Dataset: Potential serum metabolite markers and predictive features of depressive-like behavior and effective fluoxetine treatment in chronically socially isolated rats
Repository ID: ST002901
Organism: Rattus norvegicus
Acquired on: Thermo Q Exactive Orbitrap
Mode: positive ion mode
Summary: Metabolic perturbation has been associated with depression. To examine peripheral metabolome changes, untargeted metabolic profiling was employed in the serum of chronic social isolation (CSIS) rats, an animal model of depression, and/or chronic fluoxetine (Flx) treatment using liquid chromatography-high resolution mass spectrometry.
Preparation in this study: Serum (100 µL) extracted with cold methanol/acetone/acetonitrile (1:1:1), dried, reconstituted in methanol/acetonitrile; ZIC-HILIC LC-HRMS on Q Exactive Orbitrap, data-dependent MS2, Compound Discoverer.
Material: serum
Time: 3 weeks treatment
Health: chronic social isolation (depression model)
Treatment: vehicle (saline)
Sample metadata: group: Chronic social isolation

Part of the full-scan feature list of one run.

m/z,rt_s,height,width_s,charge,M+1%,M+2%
64.016,10,2.1e5,17,-,-,-
83.056,10,1.2e5,43,-,-,-
74.096,21,3.1e5,21,-,-,-
118.086,24,7.5e5,21,-,-,-
105.042,24,3.5e5,46,1,5,-
64.016,24,2.7e5,18,1,4,-
84.057,35,4.9e5,28,-,-,-
82.048,35,2.5e5,25,-,-,-
83.040,35,3.1e4,29,-,-,-
172.152,35,1.6e4,18,-,-,-
74.096,38,3.6e5,22,-,-,-
83.082,38,2.6e4,14,-,-,-
151.096,42,4.1e4,32,-,-,-
83.075,42,2.1e4,22,-,-,-
88.039,46,7.3e5,14,-,-,-
366.336,46,2.0e5,21,-,-,-
88.112,46,1.1e5,18,-,-,-
118.122,46,7.3e4,18,-,-,-
343.339,46,6.9e4,21,-,-,-
60.081,46,2.8e4,46,-,-,-
664.455,52,1.2e6,13,-,-,-
706.610,52,8.4e5,13,-,-,-
896.768,52,2.2e5,17,-,-,-
317.210,56,1.3e6,10,-,-,-
671.573,56,1.3e6,10,-,-,-
335.220,56,1.2e6,10,-,-,-
315.194,56,1.1e6,10,-,-,-
165.091,56,7.8e5,13,-,-,-
135.080,56,7.8e5,13,-,-,-
121.101,56,6.6e5,20,-,-,-
152.070,56,6.2e5,17,-,-,-
115.054,56,5.8e5,10,-,-,-
133.101,56,5.7e5,13,-,-,-
351.215,56,5.5e5,10,-,-,-
128.107,56,4.9e5,17,-,-,-
123.116,56,4.8e5,17,-,-,-
132.080,56,4.4e5,10,-,-,-
200.164,56,4.1e5,13,-,-,-
207.057,56,3.3e5,10,-,-,-
233.153,56,2.7e5,10,-,-,-
137.096,56,2.2e5,13,-,-,-
167.106,56,1.6e5,17,-,-,-
179.106,56,1.5e5,23,-,-,-
139.075,56,1.3e5,13,-,-,-
570.456,59,1.4e6,10,-,-,-
183.101,59,8.1e5,13,-,-,-
614.482,59,6.1e5,13,-,-,-
370.258,59,5.6e5,20,-,-,-
872.766,59,3.6e5,20,1,61,-
123.080,59,2.9e5,17,-,-,-
386.254,59,2.3e5,24,-,-,-
214.180,59,2.1e5,20,-,-,-
898.783,59,1.6e5,27,1,62,-
125.096,59,1.5e5,23,-,-,-
169.085,59,1.3e5,27,-,-,-
846.751,59,1.2e5,17,-,-,-
171.138,59,8.2e4,24,-,-,-
61.040,62,1.5e6,13,-,-,-
60.045,62,1.3e6,13,-,-,-
84.057,62,9.1e5,24,-,-,-
874.782,62,5.7e5,17,1,56,-
627.533,62,4.3e5,17,-,-,-
876.796,62,3.6e5,20,1,50,-
212.128,62,3.2e5,10,-,-,-
139.111,62,3.1e5,23,-,-,-
226.143,62,2.5e5,10,-,-,-
102.066,62,2.5e5,66,-,-,-
124.075,62,2.4e5,20,-,-,-
848.767,62,2.2e5,17,1,58,-
67.042,62,2.1e5,70,-,-,-
126.091,62,2.0e5,23,-,-,-
194.117,62,1.9e5,20,-,-,-
128.070,62,1.7e5,17,-,-,-
83.049,62,1.6e5,20,-,-,-
101.071,62,1.4e5,24,-,-,-
253.080,62,1.4e5,14,-,-,-
180.101,62,1.2e5,10,-,-,-
599.502,62,1.1e5,20,-,-,-
83.055,62,1.1e5,24,-,-,-
83.080,62,9.6e4,24,-,-,-
196.133,62,8.9e4,10,-,-,-
83.040,62,6.6e4,27,-,-,-
74.060,66,1.4e6,20,-,-,-
238.062,66,9.8e5,10,1,12,30
151.096,66,7.4e5,14,1,10,-
104.107,66,5.8e5,17,-,-,-
168.123,66,4.4e5,14,-,-,-
170.117,66,2.2e5,14,-,-,-
206.117,66,2.2e5,10,-,-,-
461.398,66,1.7e5,10,-,-,-
370.367,66,1.1e5,14,-,-,-
173.078,66,1.1e5,10,-,-,-
386.135,69,1.3e6,21,1,20,27
163.030,69,1.3e6,14,-,-,-
141.069,69,1.1e6,17,-,-,-
208.133,69,7.6e5,10,-,-,-
128.062,69,4.9e5,14,1,15,8
208.041,69,4.5e5,14,-,-,-
166.041,69,2.8e5,24,-,-,-
168.080,69,2.8e5,20,-,-,-
182.096,69,2.6e5,24,-,-,-
162.023,69,2.3e5,14,-,-,-
137.071,69,2.3e5,14,-,-,-
153.065,69,2.0e5,10,-,-,-
167.117,69,1.9e5,14,-,-,-
108.081,69,1.0e5,10,-,-,-
158.096,69,8.0e4,21,-,-,-
151.086,73,2.4e5,21,-,-,-
150.091,73,2.2e5,14,-,-,-
216.101,73,2.0e5,14,-,-,-
225.058,73,7.5e4,34,-,-,-
139.050,73,4.1e4,21,-,-,-
236.083,76,1.4e6,10,-,-,-
238.080,76,4.6e5,14,-,-,-
177.102,76,2.3e5,17,-,-,-
111.055,76,1.8e5,14,-,-,-
155.070,80,1.4e5,14,-,-,-
141.069,83,1.3e6,14,1,14,-
128.062,83,9.3e5,14,-,-,-
195.056,83,5.9e5,17,-,-,-
165.027,83,5.6e5,14,-,-,-
115.054,83,5.3e5,14,-,-,-
181.041,83,5.0e5,14,-,-,-
241.076,83,4.9e5,21,-,-,-
168.080,83,4.7e5,14,-,-,-
165.102,83,4.4e5,11,-,-,-
170.072,83,4.0e5,14,-,-,-
60.018,83,3.8e5,17,-,-,-
166.086,83,3.8e5,20,-,-,-
193.041,83,3.4e5,23,-,-,-
242.062,83,3.2e5,17,-,-,-
169.064,83,3.0e5,14,-,-,-
242.065,83,2.6e5,21,-,-,-
137.014,83,2.4e5,17,-,-,-
187.030,83,2.0e5,14,-,-,-
183.038,83,1.9e5,31,-,-,-
197.054,83,1.9e5,24,-,-,-
200.128,83,1.4e5,23,-,-,-
60.518,83,1.4e5,21,-,-,-
195.038,83,1.3e5,27,-,-,-
202.143,83,1.0e5,14,-,-,-
296.184,83,9.6e4,17,-,-,-
129.102,83,8.5e4,27,-,-,-
264.077,83,7.7e4,34,-,-,-
146.072,83,7.2e4,37,-,-,-
151.096,87,1.4e6,13,1,6,-
238.062,87,1.0e6,13,1,12,65
212.149,87,9.5e5,17,-,-,-
168.123,87,8.3e5,17,-,-,-
140.107,87,7.5e5,13,-,-,-
239.138,87,4.0e5,10,-,-,-
184.096,87,3.0e5,10,-,-,-
563.263,87,2.5e5,13,-,-,-
120.080,87,1.7e5,17,-,-,-
161.071,87,1.6e5,23,-,-,-
134.096,87,1.6e5,26,-,-,-
188.128,87,1.3e5,23,-,-,-
133.086,87,1.2e5,10,-,-,-
89.059,87,8.6e4,14,-,-,-
142.122,87,7.9e4,10,-,-,-
267.171,87,4.1e4,30,-,-,-
294.226,87,2.4e4,21,-,-,-
256.174,90,1.3e6,13,-,-,-
297.144,90,5.2e5,10,-,-,-
226.143,90,2.5e5,13,-,-,-
102.127,90,1.1e5,40,-,-,-
237.123,90,1.1e5,20,-,-,-
60.045,93,1.2e6,16,-,-,-
201.102,93,1.1e6,16,1,18,-
141.102,93,9.4e5,13,-,-,-
174.055,93,9.1e5,13,-,-,-
186.112,93,7.4e5,13,-,-,-
89.071,93,6.6e5,13,-,-,-
119.060,93,6.2e5,13,-,-,-
144.102,93,5.4e5,13,-,-,-
202.086,93,4.9e5,13,-,-,-
130.065,93,4.7e5,16,-,-,-
158.081,93,4.4e5,13,-,-,-
83.058,93,4.4e5,23,-,-,-
196.096,93,4.3e5,26,-,-,-
172.096,93,3.6e5,13,-,-,-
146.081,93,3.2e5,13,-,-,-
255.112,93,2.9e5,13,-,-,-
152.070,93,2.7e5,13,-,-,-
209.091,93,2.7e5,13,-,-,-
143.081,93,2.3e5,23,-,-,-
351.215,93,2.3e5,13,-,-,-
198.112,93,2.1e5,13,-,-,-
181.097,93,2.0e5,13,-,-,-
212.128,93,1.9e5,20,-,-,-
299.138,93,1.9e5,10,-,-,-
137.071,93,1.9e5,20,-,-,-
206.117,93,1.8e5,20,-,-,-
317.210,93,1.8e5,20,-,-,-
128.070,93,1.7e5,26,-,-,-
160.096,93,1.7e5,16,-,-,-
125.071,93,1.6e5,16,-,-,-
251.138,93,1.5e5,20,-,-,-
155.081,93,1.5e5,13,-,-,-
80.049,93,1.4e5,13,-,-,-
